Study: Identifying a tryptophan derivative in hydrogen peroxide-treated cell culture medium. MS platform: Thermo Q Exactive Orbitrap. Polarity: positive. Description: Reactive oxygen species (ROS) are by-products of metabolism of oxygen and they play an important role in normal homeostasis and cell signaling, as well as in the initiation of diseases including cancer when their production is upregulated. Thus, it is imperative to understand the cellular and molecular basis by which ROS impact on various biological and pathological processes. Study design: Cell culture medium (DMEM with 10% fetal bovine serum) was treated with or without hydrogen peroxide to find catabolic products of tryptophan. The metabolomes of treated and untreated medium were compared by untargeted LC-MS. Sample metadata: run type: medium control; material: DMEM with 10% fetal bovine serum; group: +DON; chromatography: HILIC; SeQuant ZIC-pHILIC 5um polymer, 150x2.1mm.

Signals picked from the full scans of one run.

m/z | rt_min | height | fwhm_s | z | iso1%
138.0547 | 8.18 | 1.4e5 | 12 | - | -
268.1030 | 8.18 | 1.3e5 | 5 | - | -
162.9841 | 8.18 | 1.2e5 | 45 | - | -
120.0809 | 8.18 | 1.2e5 | 5 | - | -
88.0311 | 8.18 | 9.9e4 | 8 | - | -
140.0816 | 8.18 | 8.6e4 | 5 | - | -
89.0732 | 8.18 | 8.5e4 | 12 | - | -
225.1954 | 8.18 | 7.2e4 | 27 | 1 | 16
101.0714 | 8.18 | 6.3e4 | 17 | - | -
125.0711 | 8.18 | 6.2e4 | 42 | - | -
137.0821 | 8.18 | 5.5e4 | 8 | - | -
164.9810 | 8.18 | 5.5e4 | 63 | - | -
129.1047 | 8.18 | 5.2e4 | 5 | - | -
150.1122 | 8.18 | 5.1e4 | 19 | - | -
122.0714 | 8.18 | 5.1e4 | 49 | - | -
227.1131 | 8.18 | 4.3e4 | 23 | - | -
136.0869 | 8.18 | 4.1e4 | 13 | - | -
160.0601 | 8.18 | 4.0e4 | 20 | - | -
149.0820 | 8.18 | 3.9e4 | 20 | - | -
160.1807 | 8.18 | 3.8e4 | 8 | - | -
157.0605 | 8.20 | 1.9e5 | 24 | - | -
145.9853 | 8.20 | 6.5e4 | 77 | - | -
88.1217 | 8.20 | 4.1e4 | 8 | - | -
200.1752 | 8.20 | 3.9e4 | 19 | - | -
299.1627 | 8.20 | 3.8e4 | 11 | - | -
211.9258 | 8.20 | 3.7e4 | 22 | - | -
239.2110 | 8.24 | 4.2e4 | 34 | - | -
187.1072 | 8.26 | 1.0e5 | 27 | - | -
222.0967 | 8.26 | 5.9e4 | 17 | - | -
191.1020 | 8.26 | 5.6e4 | 28 | - | -
141.0506 | 8.26 | 5.0e4 | 9 | - | -
400.8865 | 8.26 | 4.9e4 | 47 | - | -
244.0785 | 8.29 | 1.6e5 | 19 | 1 | 9
204.0861 | 8.29 | 1.2e5 | 16 | - | -
194.0477 | 8.29 | 5.8e4 | 56 | - | -
73.0767 | 8.31 | 1.1e5 | 5 | - | -
144.0963 | 8.31 | 4.7e4 | 9 | - | -
258.1188 | 8.31 | 4.4e4 | 17 | - | -
144.0338 | 8.33 | 5.5e4 | 8 | - | -
98.0428 | 8.33 | 4.0e4 | 8 | - | -
210.1346 | 8.36 | 1.1e5 | 18 | - | -
266.0738 | 8.36 | 7.3e4 | 19 | - | -
244.0921 | 8.38 | 4.1e5 | 16 | - | -
173.0417 | 8.38 | 8.6e4 | 18 | - | -
221.0914 | 8.38 | 8.0e4 | 28 | - | -
80.0501 | 8.38 | 3.7e4 | 19 | - | -
126.0551 | 8.40 | 5.8e4 | 19 | - | -
237.0862 | 8.47 | 1.1e5 | 20 | 1 | 12
194.1019 | 8.47 | 4.9e4 | 16 | - | -
226.1907 | 8.47 | 4.8e4 | 56 | - | -
203.1386 | 8.49 | 5.3e4 | 18 | - | -
144.9274 | 8.49 | 3.9e4 | 33 | - | -
128.9536 | 8.51 | 3.6e5 | 26 | - | -
100.0398 | 8.51 | 6.6e4 | 22 | - | -
122.0936 | 8.51 | 5.5e4 | 14 | - | -
141.0509 | 8.51 | 5.3e4 | 25 | - | -
257.1235 | 8.51 | 5.1e4 | 31 | - | -
120.0657 | 8.51 | 4.8e4 | 41 | - | -
89.1079 | 8.51 | 4.7e4 | 58 | - | -
81.0454 | 8.51 | 4.0e4 | 30 | - | -
267.0579 | 8.51 | 3.6e4 | 15 | - | -
102.0918 | 8.51 | 3.6e4 | 28 | - | -
217.1176 | 8.54 | 5.9e4 | 27 | - | -
137.9838 | 8.54 | 5.1e4 | 23 | - | -
182.0477 | 8.54 | 5.0e4 | 22 | - | -
259.0907 | 8.54 | 4.9e4 | 12 | - | -
221.1127 | 8.54 | 4.7e4 | 23 | - | -
129.1284 | 8.56 | 3.7e4 | 15 | - | -
198.1233 | 8.61 | 4.9e5 | 14 | - | -
120.1021 | 8.61 | 1.9e5 | 12 | - | -
156.0763 | 8.61 | 1.5e5 | 40 | - | -
148.0965 | 8.61 | 9.3e4 | 31 | - | -
118.1078 | 8.63 | 8.3e4 | 20 | - | -
229.1540 | 8.63 | 8.1e4 | 21 | - | -
160.0964 | 8.63 | 6.0e4 | 31 | - | -
337.1133 | 8.63 | 4.1e4 | 15 | - | -
127.0503 | 8.65 | 5.0e5 | 25 | - | -
112.0998 | 8.65 | 8.3e4 | 12 | - | -
338.1547 | 8.65 | 3.8e4 | 18 | - | -
75.0559 | 8.67 | 4.6e4 | 18 | - | -
118.0636 | 8.70 | 4.3e5 | 7 | - | -
288.2020 | 8.72 | 1.2e5 | 19 | - | -
252.1181 | 8.72 | 1.2e5 | 15 | - | -
178.1067 | 8.72 | 9.7e4 | 17 | - | -
217.0812 | 8.72 | 8.7e4 | 15 | - | -
212.1383 | 8.72 | 5.8e4 | 21 | - | -
126.1039 | 8.72 | 5.1e4 | 6 | - | -
202.0419 | 8.72 | 4.9e4 | 14 | - | -
86.0242 | 8.72 | 4.3e4 | 16 | - | -
212.0388 | 8.74 | 1.8e5 | 24 | - | -
127.1228 | 8.74 | 1.2e5 | 17 | - | -
260.1959 | 8.74 | 5.5e4 | 23 | - | -
145.1332 | 8.74 | 4.2e4 | 14 | - | -
72.0922 | 8.77 | 3.7e5 | 16 | - | -
358.1840 | 8.77 | 3.6e5 | 12 | 1 | 10
77.0794 | 8.77 | 1.4e5 | 12 | - | -
212.1490 | 8.77 | 1.4e5 | 11 | - | -
210.1231 | 8.77 | 9.9e4 | 19 | - | -
468.1612 | 8.77 | 9.1e4 | 15 | 1 | 15
130.0862 | 8.77 | 7.3e4 | 21 | - | -
213.0930 | 8.77 | 4.2e4 | 25 | - | -
95.0245 | 8.79 | 2.6e5 | 16 | - | -
237.1087 | 8.79 | 8.4e4 | 28 | - | -
257.1461 | 8.79 | 6.8e4 | 12 | - | -
84.0813 | 8.79 | 5.8e4 | 19 | - | -
301.1101 | 8.79 | 5.7e4 | 14 | - | -
196.0629 | 8.81 | 1.3e5 | 16 | - | -
162.0496 | 8.83 | 3.1e5 | 16 | - | -
140.0678 | 8.83 | 1.2e5 | 12 | - | -
329.1729 | 8.83 | 9.7e4 | 18 | 1 | 17
380.2262 | 8.83 | 8.0e4 | 10 | - | -
374.2122 | 8.83 | 7.2e4 | 13 | 1 | 23
165.1261 | 8.83 | 7.0e4 | 13 | - | -
257.1495 | 8.83 | 5.8e4 | 17 | - | -
202.0767 | 8.83 | 5.0e4 | 14 | - | -
241.1783 | 8.83 | 4.7e4 | 10 | - | -
263.1599 | 8.83 | 3.9e4 | 10 | - | -
304.1739 | 8.83 | 3.8e4 | 17 | - | -
204.1223 | 8.85 | 3.3e5 | 16 | 1 | 13
76.0885 | 8.85 | 2.1e5 | 14 | - | -
238.0856 | 8.85 | 1.6e5 | 22 | 1 | 10
212.0372 | 8.85 | 1.5e5 | 12 | - | -
314.1375 | 8.85 | 1.1e5 | 12 | - | -
119.1128 | 8.85 | 1.0e5 | 13 | - | -
222.1079 | 8.85 | 7.3e4 | 21 | - | -
390.1898 | 8.85 | 6.9e4 | 10 | - | -
320.1513 | 8.85 | 6.7e4 | 13 | - | -
146.0815 | 8.85 | 5.4e4 | 10 | - | -
335.1867 | 8.85 | 4.8e4 | 10 | - | -
336.1195 | 8.85 | 4.2e4 | 15 | - | -
125.1041 | 8.85 | 4.2e4 | 12 | - | -
396.1942 | 8.85 | 4.0e4 | 9 | - | -
310.1751 | 8.85 | 3.7e4 | 27 | - | -
402.2082 | 8.85 | 3.6e4 | 13 | - | -
166.0718 | 8.87 | 2.0e5 | 17 | - | -
159.1122 | 8.87 | 1.9e5 | 13 | - | -
96.0812 | 8.87 | 1.4e5 | 16 | - | -
168.0633 | 8.87 | 1.2e5 | 16 | - | -
194.0840 | 8.87 | 8.9e4 | 38 | - | -
100.0946 | 8.87 | 8.7e4 | 12 | - | -
80.0500 | 8.87 | 8.3e4 | 13 | - | -
184.1803 | 8.87 | 7.1e4 | 22 | - | -
394.2058 | 8.87 | 6.8e4 | 17 | - | -
235.1645 | 8.87 | 6.5e4 | 10 | - | -
396.2037 | 8.87 | 5.6e4 | 11 | - | -
307.1237 | 8.87 | 5.1e4 | 13 | - | -
117.7315 | 8.87 | 4.9e4 | 12 | - | -
298.1602 | 8.87 | 4.7e4 | 16 | - | -
118.4426 | 8.87 | 4.6e4 | 10 | - | -
356.2166 | 8.87 | 4.4e4 | 16 | - | -
342.1333 | 8.87 | 4.1e4 | 13 | - | -
94.0454 | 8.87 | 3.9e4 | 4 | - | -
212.1512 | 8.90 | 1.6e5 | 13 | - | -
77.1043 | 8.90 | 1.3e5 | 14 | - | -
194.1168 | 8.90 | 4.4e4 | 18 | - | -
500.2946 | 8.90 | 3.9e4 | 12 | - | -
72.0704 | 8.92 | 3.6e5 | 9 | 1 | 6
77.0796 | 8.92 | 1.3e5 | 14 | - | -
181.1693 | 8.92 | 4.5e4 | 40 | - | -
152.0562 | 8.94 | 2.8e5 | 15 | - | -
304.2472 | 8.98 | 3.7e4 | 13 | - | -
116.0927 | 9.00 | 4.3e5 | 6 | - | -
322.0537 | 9.00 | 2.1e5 | 15 | - | -
246.0939 | 9.00 | 5.7e4 | 30 | - | -
300.6442 | 9.00 | 3.8e4 | 24 | - | -
119.1038 | 9.03 | 4.0e5 | 9 | - | -
121.0646 | 9.03 | 2.9e5 | 5 | - | -
120.0779 | 9.03 | 9.5e4 | 7 | - | -
156.1015 | 9.03 | 5.0e4 | 9 | - | -
117.0968 | 9.05 | 2.1e5 | 11 | - | -
166.0478 | 9.05 | 1.7e5 | 14 | - | -
75.0878 | 9.05 | 1.4e5 | 10 | - | -
118.1005 | 9.05 | 1.4e5 | 13 | - | -
125.0822 | 9.05 | 1.1e5 | 94 | - | -
74.0907 | 9.05 | 9.1e4 | 15 | - | -
209.2006 | 9.05 | 6.4e4 | 41 | - | -
121.7141 | 9.05 | 6.2e4 | 17 | - | -
120.7223 | 9.05 | 4.9e4 | 17 | - | -
141.0623 | 9.05 | 4.7e4 | 13 | - | -
121.1596 | 9.08 | 4.7e5 | 10 | - | -
116.0026 | 9.08 | 4.1e5 | 6 | - | -
117.0681 | 9.08 | 3.8e5 | 16 | - | -
122.1585 | 9.08 | 3.0e5 | 11 | - | -
116.1386 | 9.08 | 2.9e5 | 13 | - | -
163.1104 | 9.08 | 2.8e5 | 16 | - | -
122.1329 | 9.08 | 1.9e5 | 16 | - | -
119.0100 | 9.08 | 1.6e5 | 13 | - | -
118.0542 | 9.08 | 1.5e5 | 16 | - | -
119.1513 | 9.08 | 1.4e5 | 8 | - | -
165.0508 | 9.08 | 1.1e5 | 13 | - | -
138.0523 | 9.08 | 1.1e5 | 13 | - | -
199.0640 | 9.08 | 7.9e4 | 11 | - | -
70.0551 | 9.08 | 6.0e4 | 18 | - | -
133.8426 | 9.08 | 5.9e4 | 18 | - | -
186.9380 | 9.08 | 5.5e4 | 28 | - | -
157.0798 | 9.08 | 5.4e4 | 17 | - | -
353.4290 | 9.08 | 4.9e4 | 32 | - | -
264.1454 | 9.08 | 3.9e4 | 8 | - | -
218.1128 | 9.08 | 3.7e4 | 22 | - | -
219.0181 | 9.08 | 3.7e4 | 17 | - | -
123.0913 | 9.11 | 3.7e5 | 16 | - | -
143.0690 | 9.11 | 2.1e5 | 13 | - | -
237.1468 | 9.11 | 2.0e5 | 13 | 1 | 25
628.3189 | 9.11 | 6.3e4 | 16 | - | -
279.2550 | 9.11 | 5.7e4 | 20 | - | -
353.4328 | 9.11 | 5.6e4 | 19 | - | -
88.3568 | 9.11 | 4.9e4 | 14 | - | -
160.0340 | 9.11 | 4.6e4 | 12 | - | -
100.5312 | 9.11 | 4.6e4 | 24 | - | -
227.0300 | 9.11 | 4.6e4 | 16 | - | -
103.0771 | 9.11 | 3.9e4 | 17 | - | -
144.0661 | 9.13 | 4.2e5 | 14 | - | -
242.1635 | 9.13 | 3.6e5 | 13 | - | -
243.1607 | 9.13 | 3.1e5 | 13 | - | -
236.1500 | 9.13 | 1.5e5 | 10 | - | -
123.0882 | 9.13 | 1.3e5 | 17 | - | -
241.1666 | 9.13 | 1.2e5 | 14 | - | -
327.1573 | 9.13 | 1.2e5 | 23 | - | -
200.0611 | 9.13 | 1.1e5 | 11 | - | -
330.1673 | 9.13 | 7.3e4 | 21 | - | -
904.7828 | 9.13 | 6.7e4 | 24 | - | -
242.0835 | 9.13 | 5.9e4 | 7 | - | -
157.0788 | 9.13 | 5.4e4 | 18 | - | -
226.1949 | 9.13 | 5.3e4 | 32 | - | -
115.4048 | 9.13 | 4.8e4 | 23 | - | -
69.8129 | 9.13 | 3.9e4 | 29 | - | -
100.5302 | 9.13 | 3.8e4 | 36 | - | -
226.1062 | 9.13 | 3.7e4 | 18 | - | -
241.1537 | 9.15 | 4.2e5 | 17 | 1 | 23
333.1710 | 9.15 | 3.5e5 | 20 | - | -
240.1569 | 9.15 | 1.0e5 | 11 | - | -
225.0320 | 9.15 | 1.0e5 | 15 | - | -
157.0967 | 9.15 | 9.2e4 | 16 | - | -
75.0883 | 9.15 | 8.5e4 | 17 | - | -
122.4585 | 9.15 | 8.0e4 | 17 | - | -
239.1598 | 9.15 | 7.6e4 | 11 | - | -
121.7113 | 9.15 | 7.6e4 | 18 | - | -
461.6208 | 9.15 | 5.5e4 | 17 | - | -
121.4560 | 9.15 | 4.9e4 | 18 | - | -
167.1031 | 9.15 | 4.6e4 | 9 | - | -
364.2682 | 9.15 | 3.9e4 | 25 | - | -
119.0574 | 9.17 | 4.9e5 | 13 | - | -
145.0991 | 9.17 | 4.1e5 | 5 | - | -
123.0918 | 9.17 | 2.8e5 | 8 | - | -
75.0643 | 9.17 | 1.5e5 | 17 | - | -
122.1818 | 9.17 | 9.8e4 | 21 | - | -
224.1120 | 9.17 | 8.0e4 | 37 | - | -
189.1226 | 9.17 | 7.4e4 | 24 | - | -
255.2057 | 9.17 | 6.7e4 | 16 | - | -
461.6267 | 9.17 | 5.1e4 | 27 | - | -
213.0934 | 9.17 | 5.0e4 | 26 | - | -
258.1092 | 9.17 | 4.8e4 | 25 | - | -
104.0741 | 9.17 | 4.4e4 | 14 | - | -
160.1067 | 9.17 | 4.2e4 | 17 | - | -
256.1072 | 9.17 | 3.7e4 | 34 | - | -
332.1741 | 9.20 | 2.0e5 | 23 | - | -
279.2518 | 9.20 | 4.6e4 | 26 | - | -
194.1171 | 9.20 | 3.7e4 | 38 | - | -
158.0919 | 9.22 | 4.4e5 | 16 | - | -
130.1590 | 9.22 | 1.0e5 | 22 | - | -
228.2314 | 9.22 | 5.6e4 | 26 | - | -
218.1532 | 9.22 | 4.9e4 | 28 | - | -
400.8862 | 9.22 | 4.2e4 | 15 | - | -
192.1554 | 9.24 | 2.5e5 | 6 | - | -
628.3259 | 9.24 | 4.5e4 | 15 | - | -
192.0587 | 9.26 | 2.6e5 | 10 | - | -
194.1016 | 9.26 | 2.1e5 | 14 | - | -
266.0754 | 9.26 | 1.4e5 | 13 | - | -
130.9665 | 9.26 | 6.0e4 | 46 | - | -
143.0812 | 9.26 | 5.0e4 | 19 | - | -
283.0529 | 9.26 | 4.8e4 | 27 | - | -
174.1597 | 9.29 | 3.9e5 | 16 | - | -
386.1563 | 9.29 | 1.8e5 | 10 | - | -
123.0554 | 9.29 | 7.0e4 | 64 | - | -
235.9122 | 9.29 | 6.8e4 | 62 | - | -
280.1410 | 9.29 | 5.7e4 | 9 | - | -
215.0936 | 9.29 | 4.9e4 | 28 | - | -
124.0411 | 9.29 | 4.7e4 | 26 | - | -
114.0725 | 9.29 | 4.6e4 | 12 | - | -
304.2471 | 9.29 | 3.7e4 | 22 | - | -
229.1540 | 9.31 | 2.8e5 | 13 | 1 | 12
181.9468 | 9.31 | 2.1e5 | 6 | 1 | 12
166.1069 | 9.31 | 1.6e5 | 13 | - | -
182.2138 | 9.31 | 1.6e5 | 9 | - | -
191.9625 | 9.31 | 1.5e5 | 6 | - | -
260.0575 | 9.31 | 9.4e4 | 17 | - | -
182.2163 | 9.31 | 8.8e4 | 5 | - | -
129.0642 | 9.31 | 7.6e4 | 14 | - | -
173.0918 | 9.31 | 7.3e4 | 7 | - | -
270.0846 | 9.31 | 6.8e4 | 15 | - | -
192.2546 | 9.31 | 6.2e4 | 11 | - | -
220.0365 | 9.31 | 6.0e4 | 15 | - | -
286.1027 | 9.31 | 6.0e4 | 21 | - | -
385.1357 | 9.31 | 5.0e4 | 16 | - | -
411.1277 | 9.31 | 5.0e4 | 14 | - | -
211.9259 | 9.31 | 4.8e4 | 14 | - | -
213.0935 | 9.31 | 4.7e4 | 9 | - | -
126.0726 | 9.31 | 4.5e4 | 13 | - | -
338.3405 | 9.31 | 4.3e4 | 32 | - | -
126.0662 | 9.31 | 4.2e4 | 25 | - | -
296.1299 | 9.31 | 4.1e4 | 15 | - | -
277.1789 | 9.31 | 4.0e4 | 26 | - | -
364.1572 | 9.31 | 4.0e4 | 9 | - | -
226.0443 | 9.34 | 5.2e5 | 21 | 1 | 11
192.1562 | 9.34 | 4.7e5 | 14 | - | -
118.0654 | 9.34 | 4.4e5 | 15 | - | -
236.0715 | 9.34 | 3.6e5 | 24 | - | -
144.0961 | 9.34 | 2.5e5 | 14 | - | -
373.1812 | 9.34 | 2.4e5 | 13 | - | -
121.0651 | 9.34 | 2.0e5 | 15 | - | -
393.1677 | 9.34 | 1.6e5 | 14 | - | -
124.0853 | 9.34 | 1.5e5 | 14 | - | -
288.2020 | 9.34 | 1.2e5 | 18 | - | -
192.2522 | 9.34 | 1.2e5 | 11 | - | -
256.0806 | 9.34 | 9.6e4 | 14 | - | -
383.2083 | 9.34 | 9.5e4 | 13 | - | -
395.1631 | 9.34 | 8.9e4 | 14 | - | -
174.1263 | 9.34 | 7.3e4 | 7 | - | -
302.0802 | 9.34 | 6.9e4 | 18 | - | -
175.0575 | 9.34 | 6.7e4 | 12 | - | -
205.0658 | 9.34 | 6.6e4 | 18 | - | -
164.0702 | 9.34 | 6.4e4 | 13 | - | -
534.2530 | 9.34 | 5.3e4 | 22 | - | -
84.0643 | 9.34 | 5.0e4 | 40 | - | -
107.0493 | 9.34 | 4.7e4 | 12 | - | -
206.0807 | 9.34 | 4.5e4 | 15 | - | -
106.0866 | 9.34 | 4.0e4 | 62 | - | -
101.0697 | 9.37 | 3.3e5 | 15 | - | -
129.0916 | 9.37 | 1.0e5 | 15 | - | -
137.0595 | 9.37 | 8.9e4 | 14 | - | -
103.0546 | 9.37 | 7.2e4 | 15 | - | -
131.1179 | 9.37 | 4.8e4 | 15 | - | -
261.0536 | 9.37 | 4.7e4 | 25 | - | -
172.8187 | 9.37 | 4.1e4 | 8 | - | -
173.0813 | 9.39 | 2.8e5 | 14 | - | -
212.0392 | 9.39 | 1.9e5 | 9 | - | -
183.0781 | 9.39 | 1.5e5 | 15 | - | -
223.1069 | 9.39 | 1.3e5 | 13 | - | -
165.0163 | 9.39 | 1.2e5 | 13 | - | -
190.1011 | 9.39 | 9.3e4 | 14 | - | -
230.0636 | 9.39 | 5.1e4 | 18 | - | -
155.0704 | 9.39 | 4.3e4 | 11 | - | -
151.0973 | 9.39 | 4.1e4 | 9 | - | -
363.1539 | 9.41 | 1.4e5 | 14 | - | -
233.1341 | 9.41 | 1.1e5 | 11 | - | -
194.0839 | 9.41 | 8.4e4 | 8 | - | -
253.1400 | 9.41 | 5.1e4 | 15 | - | -
374.2287 | 9.41 | 4.7e4 | 21 | - | -
109.0651 | 9.41 | 4.6e4 | 18 | - | -
439.1268 | 9.41 | 4.4e4 | 14 | - | -
405.1905 | 9.41 | 3.8e4 | 15 | - | -
429.0997 | 9.41 | 3.7e4 | 13 | - | -
191.0568 | 9.41 | 3.7e4 | 11 | - | -
165.0674 | 9.41 | 3.6e4 | 22 | - | -
403.1951 | 9.43 | 1.4e5 | 14 | - | -
302.1353 | 9.43 | 1.3e5 | 12 | - | -
100.0761 | 9.43 | 7.9e4 | 30 | - | -
180.0442 | 9.43 | 7.5e4 | 50 | - | -
419.3145 | 9.43 | 4.9e4 | 62 | - | -
105.0744 | 9.43 | 4.5e4 | 40 | - | -
218.1017 | 9.43 | 4.1e4 | 18 | - | -
145.0865 | 9.43 | 4.1e4 | 13 | - | -
312.1073 | 9.43 | 4.0e4 | 19 | - | -
207.0970 | 9.43 | 4.0e4 | 23 | - | -
143.0395 | 9.43 | 3.7e4 | 22 | - | -
186.1235 | 9.43 | 3.7e4 | 25 | - | -
196.0599 | 9.43 | 3.7e4 | 11 | - | -
119.0687 | 9.43 | 3.6e4 | 17 | - | -
156.0746 | 9.45 | 4.7e5 | 8 | - | -
182.0354 | 9.45 | 4.6e5 | 12 | - | -
146.0811 | 9.45 | 4.3e5 | 12 | 1 | 7
192.0589 | 9.45 | 3.6e5 | 11 | - | -
250.0501 | 9.45 | 2.3e5 | 52 | 1 | 8
212.1500 | 9.45 | 1.8e5 | 18 | - | -
212.0375 | 9.45 | 1.5e5 | 13 | - | -
344.1329 | 9.45 | 1.4e5 | 18 | - | -
366.1148 | 9.45 | 9.8e4 | 14 | - | -
170.0920 | 9.45 | 9.3e4 | 26 | - | -
136.0461 | 9.45 | 7.7e4 | 19 | - | -
165.0151 | 9.45 | 7.0e4 | 17 | - | -
174.0420 | 9.45 | 4.9e4 | 14 | - | -
145.0670 | 9.45 | 4.6e4 | 12 | - | -
105.0427 | 9.45 | 4.2e4 | 38 | - | -
271.0808 | 9.45 | 3.9e4 | 21 | - | -
220.0702 | 9.48 | 2.7e5 | 12 | 1 | 10
162.1490 | 9.48 | 1.3e5 | 8 | - | -
260.1960 | 9.48 | 1.2e5 | 22 | 1 | 17
354.1601 | 9.48 | 8.8e4 | 14 | - | -
139.0500 | 9.48 | 8.2e4 | 23 | - | -
298.0473 | 9.48 | 7.4e4 | 11 | - | -
193.0944 | 9.48 | 7.3e4 | 33 | - | -
395.1699 | 9.48 | 5.8e4 | 8 | - | -
166.0860 | 9.48 | 5.7e4 | 32 | - | -
199.0858 | 9.48 | 4.1e4 | 11 | - | -
162.0742 | 9.50 | 1.5e5 | 9 | - | -
101.0713 | 9.50 | 4.3e4 | 13 | - | -
248.0261 | 9.50 | 3.9e4 | 11 | - | -
73.0766 | 9.52 | 9.9e4 | 5 | - | -
376.1421 | 9.52 | 6.7e4 | 14 | - | -
97.0765 | 9.52 | 6.7e4 | 22 | - | -
